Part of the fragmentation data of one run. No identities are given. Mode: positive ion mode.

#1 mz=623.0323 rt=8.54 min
Medium (4 to 15%) at m/z 541.0068,457.9841,455.9825,415.9662,413.9685,351.9498,331.9444,289.9302.
Strong (15 to 50%) at m/z 558.0153,477.9853,475.9905,393.9627.
Very strong (over 50%) at m/z 623.0320,540.0034.

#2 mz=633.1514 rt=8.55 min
Medium (4 to 15%) at m/z 631.3926,630.4564,487.4590,357.0574,356.0603,339.1810,338.1728,331.1812,327.2236,322.1723,269.2133,267.1578,262.2370,197.0621,149.1066,131.0580,119.0572,109.0366.
Strong (15 to 50%) at m/z 631.4647,337.1662.
Very strong (over 50%) at m/z 633.1497,321.1702.

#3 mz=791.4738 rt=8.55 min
Medium (4 to 15%) at m/z 789.5947,789.5179,787.5711,773.5834,772.5671,733.5138,732.5009,607.5077,585.5219,517.2699,515.2668,474.2853,338.3350,321.3075,175.1283,146.9550,104.0754,86.0631.
Strong (15 to 50%) at m/z 791.4720,788.5728,731.4974.
Very strong (over 50%) at m/z 184.0527.

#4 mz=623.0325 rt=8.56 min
Weak (up to 4%) at m/z 333.1946.
Medium (4 to 15%) at m/z 541.0074,457.9776,455.9817,415.9652,413.9714,395.9605,373.9575,355.1764,353.9454,351.9512,338.1757,333.9386,331.9457,291.9252,289.9312.
Strong (15 to 50%) at m/z 558.0153,477.9851,475.9905,393.9638.
Very strong (over 50%) at m/z 623.0320,540.0038.

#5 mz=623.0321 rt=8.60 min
Weak (up to 4%) at m/z 338.1758,309.2094.
Medium (4 to 15%) at m/z 541.0121,478.9805,475.9898,457.9758,455.9816,415.9678,413.9673,393.9630,351.9492,333.1945,331.9444,289.9320.
Strong (15 to 50%) at m/z 558.0134,477.9852.
Very strong (over 50%) at m/z 623.0327,540.0045.

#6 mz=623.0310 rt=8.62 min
Weak (up to 4%) at m/z 352.9341,125.9649.
Medium (4 to 15%) at m/z 541.0081,494.0005,478.9917,457.9781,455.9831,415.9671,353.9457,351.9522,331.9432,309.9388,291.9268,289.9290,287.9341.
Strong (15 to 50%) at m/z 558.0149,477.9852,475.9912,413.9680,393.9626.
Very strong (over 50%) at m/z 623.0322,540.0038.

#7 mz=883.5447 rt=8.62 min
Weak (up to 4%) at m/z 881.6013,870.6340,823.5194,702.6104,683.6013,655.3322,632.3304,519.4829,513.2947,489.2462,482.3605,433.3259,322.3076,207.9807.
Medium (4 to 15%) at m/z 701.6094,631.3307,518.4863,510.3935,321.3053,184.0530,104.0756.
Very strong (over 50%) at m/z 883.5433.

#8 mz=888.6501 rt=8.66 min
Weak (up to 4%) at m/z 871.6367,867.6368,683.5994,572.3439,520.5043,419.2435.
Medium (4 to 15%) at m/z 886.6221,885.5543,870.6359,702.6084,701.6147,544.3106,519.5005,518.4896,511.3908,483.3613,305.9690.
Strong (15 to 50%) at m/z 510.3879,482.3567,184.0533,104.0755.
Very strong (over 50%) at m/z 888.6487.

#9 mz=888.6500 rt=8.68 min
Weak (up to 4%) at m/z 885.6274,871.6187,520.5016,154.9892.
Medium (4 to 15%) at m/z 886.6279,885.5620,870.6464,702.6194,701.6066,684.6061,519.4954,518.4894,511.3907,483.3571,368.0411,305.9676,207.9789.
Strong (15 to 50%) at m/z 510.3903,482.3571,184.0520,104.0760.
Very strong (over 50%) at m/z 888.6526.

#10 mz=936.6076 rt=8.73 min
Weak (up to 4%) at m/z 934.7042,934.5573,933.7186,933.6656,933.5855,879.5859,796.5167,794.5620,794.4941,774.5545,768.4762,767.4828,602.5273,567.5522,566.5488,390.0205,347.0820,341.1956,328.1557,283.0053,184.0519.
Very strong (over 50%) at m/z 936.6060.

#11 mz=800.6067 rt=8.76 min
Weak (up to 4%) at m/z 798.6396,798.5419,797.6248,797.5359,544.3580,518.4954,472.3658,464.2112,463.2085,414.2646,355.1763,325.2028,185.0550,178.0870,124.9712,105.0797,86.0624.
Medium (4 to 15%) at m/z 413.2599,132.0752.
Strong (15 to 50%) at m/z 184.0521,104.0756.
Very strong (over 50%) at m/z 800.6073.

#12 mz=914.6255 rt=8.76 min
Strong (15 to 50%) at m/z 912.7311,911.5690,910.7231,910.5749,897.6226,896.6168,573.5058,556.5028,555.4981,536.4821,394.3244,275.2227,274.2394,184.0518.
Very strong (over 50%) at m/z 911.7255,572.5012,554.4881,510.3879,376.3132,280.2494,257.2118,104.0758.

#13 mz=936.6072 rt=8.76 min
Weak (up to 4%) at m/z 933.6703,932.6229,920.5882,798.5385,796.6265,738.5267,661.2570,623.4135,361.2635,207.9809,165.0676,104.0743.
Medium (4 to 15%) at m/z 934.5671,880.5905,879.5918,567.5490,566.5502,328.1566,321.3064,283.0023,184.0509.
Very strong (over 50%) at m/z 936.6105.

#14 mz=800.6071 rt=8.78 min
Weak (up to 4%) at m/z 798.6232,798.5373,797.6185,797.5367,545.3706,544.3667,495.2928,490.3648,473.3511,472.3577,185.0540,178.0862,105.0792,86.0631.
Medium (4 to 15%) at m/z 132.0742,104.0759.
Strong (15 to 50%) at m/z 184.0523.
Very strong (over 50%) at m/z 800.6069.

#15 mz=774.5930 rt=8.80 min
Weak (up to 4%) at m/z 772.6170,771.5058,186.0559,120.9381.
Medium (4 to 15%) at m/z 733.5175,185.0547,163.9861,132.0748,104.0755.
Very strong (over 50%) at m/z 774.5912,184.0522.

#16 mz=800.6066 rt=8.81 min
Weak (up to 4%) at m/z 798.6091,798.5379,797.6306,797.5240,738.5167,544.3602,541.3360,495.2940,473.3586,472.3591,461.1979,185.0552,178.0855,133.0800,124.9715,105.0819,93.0378,86.0655.
Medium (4 to 15%) at m/z 132.0752.
Strong (15 to 50%) at m/z 184.0521,104.0759.
Very strong (over 50%) at m/z 800.6061.

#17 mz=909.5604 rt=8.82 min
Weak (up to 4%) at m/z 851.5625,747.5082,661.3673,660.3653,654.3232,653.3159,347.0857,314.2631,313.2635.
Medium (4 to 15%) at m/z 659.3603.
Very strong (over 50%) at m/z 909.5597.

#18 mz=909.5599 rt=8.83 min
Weak (up to 4%) at m/z 748.5120,747.5024,661.3655,660.3620,654.3155,653.3179,497.3004,347.0836,314.2675,313.2619.
Medium (4 to 15%) at m/z 659.3628.
Very strong (over 50%) at m/z 909.5591.

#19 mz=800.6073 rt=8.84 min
Weak (up to 4%) at m/z 798.5416,797.6299,544.3648,472.3639,355.1786,185.0576,178.0855,105.0801,86.0621.
Medium (4 to 15%) at m/z 132.0749.
Strong (15 to 50%) at m/z 184.0518,104.0759.
Very strong (over 50%) at m/z 800.6064.

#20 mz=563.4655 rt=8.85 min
Weak (up to 4%) at m/z 315.2694,147.0906,137.1062,107.0559.
Medium (4 to 15%) at m/z 325.2031,310.2990,308.2177,282.2658,257.2339,239.2211,234.1767,205.1764,149.1078,145.0757,135.0897,121.0737,95.0528.
Strong (15 to 50%) at m/z 314.2647,307.2133,233.1737,215.1610.
Very strong (over 50%) at m/z 313.2626.

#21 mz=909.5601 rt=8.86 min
Weak (up to 4%) at m/z 907.7767,892.6074,852.5635,851.5612,747.5055,739.5493,738.5422,679.4734,660.3622,654.3254,653.3209,518.4927,468.3483,361.2665,325.2044,313.2619,207.9797,184.0514,104.0750.
Medium (4 to 15%) at m/z 659.3660,467.3452.
Very strong (over 50%) at m/z 909.5608.

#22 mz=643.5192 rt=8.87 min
Weak (up to 4%) at m/z 643.5217,640.5103,334.3008,256.2500,133.0739,126.0031,119.0555,81.0345.
Medium (4 to 15%) at m/z 641.4159,625.5062,520.5026,502.4905,281.2553,264.2520,263.2406,109.0706.
Strong (15 to 50%) at m/z 519.4943,501.4823,280.2506.
Very strong (over 50%) at m/z 518.4901,500.4793,262.2381.

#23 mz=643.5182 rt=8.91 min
Weak (up to 4%) at m/z 256.2485,245.2106,133.0745,126.0037,119.0566,109.0710,97.0691,95.0529.
Medium (4 to 15%) at m/z 625.5051,520.4975,502.4862,334.3011,281.2537,263.2415.
Strong (15 to 50%) at m/z 519.4938,501.4827,280.2500.
Very strong (over 50%) at m/z 518.4903,500.4793,262.2384.

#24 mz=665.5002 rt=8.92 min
Weak (up to 4%) at m/z 390.1264,330.1061,311.0911,148.9898.
Medium (4 to 15%) at m/z 560.4890,542.4799,539.5222,538.5153,500.4764,358.1002,327.2170,300.2778,129.9757.
Strong (15 to 50%) at m/z 559.4877,541.4766,389.1268,357.1000,329.1025.
Very strong (over 50%) at m/z 665.4991,558.4834,540.4728,147.9882.

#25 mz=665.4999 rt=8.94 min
Weak (up to 4%) at m/z 663.4691,500.4755,389.1291,300.2819,166.0015,148.9911,101.9411.
Medium (4 to 15%) at m/z 560.4904,542.4813,539.5197,538.5168,357.0985,329.1028.
Strong (15 to 50%) at m/z 559.4871,541.4765,129.9756.
Very strong (over 50%) at m/z 665.4997,558.4843,540.4736,147.9884.

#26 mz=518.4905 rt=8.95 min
Weak (up to 4%) at m/z 515.3613,123.0884,121.0715,105.0378,93.0352,83.0509,83.0142.
Medium (4 to 15%) at m/z 502.4850,334.3017,281.2527,263.2412,256.2484,135.0897,133.0744,119.0550,95.0534,81.0358.
Strong (15 to 50%) at m/z 518.4901,501.4840,280.2505,262.2372.
Very strong (over 50%) at m/z 500.4789.

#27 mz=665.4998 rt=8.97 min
Weak (up to 4%) at m/z 663.4678,647.4872,500.4810,328.2287,327.2176,300.2800,166.0015,148.9922,101.9407.
Medium (4 to 15%) at m/z 560.4902,542.4802,539.5223,538.5167.
Strong (15 to 50%) at m/z 559.4880,541.4772,129.9757.
Very strong (over 50%) at m/z 665.5009,558.4841,540.4728,147.9881.

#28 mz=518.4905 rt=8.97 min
Weak (up to 4%) at m/z 245.2085,137.1085.
Medium (4 to 15%) at m/z 515.4240,502.4876,334.3004,281.2519,263.2388,256.2466,133.0746,123.0127,121.0709,119.0565,109.0705,97.0691,95.0510,91.0206,81.0351.
Strong (15 to 50%) at m/z 518.4910,501.4832,262.2380.
Very strong (over 50%) at m/z 500.4781,280.2496.

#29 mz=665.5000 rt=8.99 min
Weak (up to 4%) at m/z 663.4575,500.4841,300.2773,165.9995,148.9905,101.9404.
Medium (4 to 15%) at m/z 560.4916,542.4769,539.5181,538.5167,327.2192.
Strong (15 to 50%) at m/z 559.4878,541.4760,129.9756.
Very strong (over 50%) at m/z 665.4995,558.4843,540.4730,147.9882.

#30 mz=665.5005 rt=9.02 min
Weak (up to 4%) at m/z 663.4532,501.4876,500.4785,359.2089,148.9907,101.9395.
Medium (4 to 15%) at m/z 560.4902,542.4819,539.5194,538.5201,327.2190,300.2784,262.2368.
Strong (15 to 50%) at m/z 559.4884,541.4777,129.9758.
Very strong (over 50%) at m/z 665.5003,558.4847,540.4730,147.9882.

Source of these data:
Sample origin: Sarcophyton glaucum
Instrument: maXis
Study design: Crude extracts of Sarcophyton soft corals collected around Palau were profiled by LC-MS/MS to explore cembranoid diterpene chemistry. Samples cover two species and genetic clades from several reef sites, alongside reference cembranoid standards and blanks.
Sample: setting: Siaies Tunnel; method: C18 reverse phase, ESI positive, maXis; latitude and longitude as deposited: 7.31 N, 134.23 E; material: soft coral crude extract; extract: dichloromethane-methanol (1:1); strain: S. glaucum clade D
Project: Sarcophyton coral samples from Palau
Tags: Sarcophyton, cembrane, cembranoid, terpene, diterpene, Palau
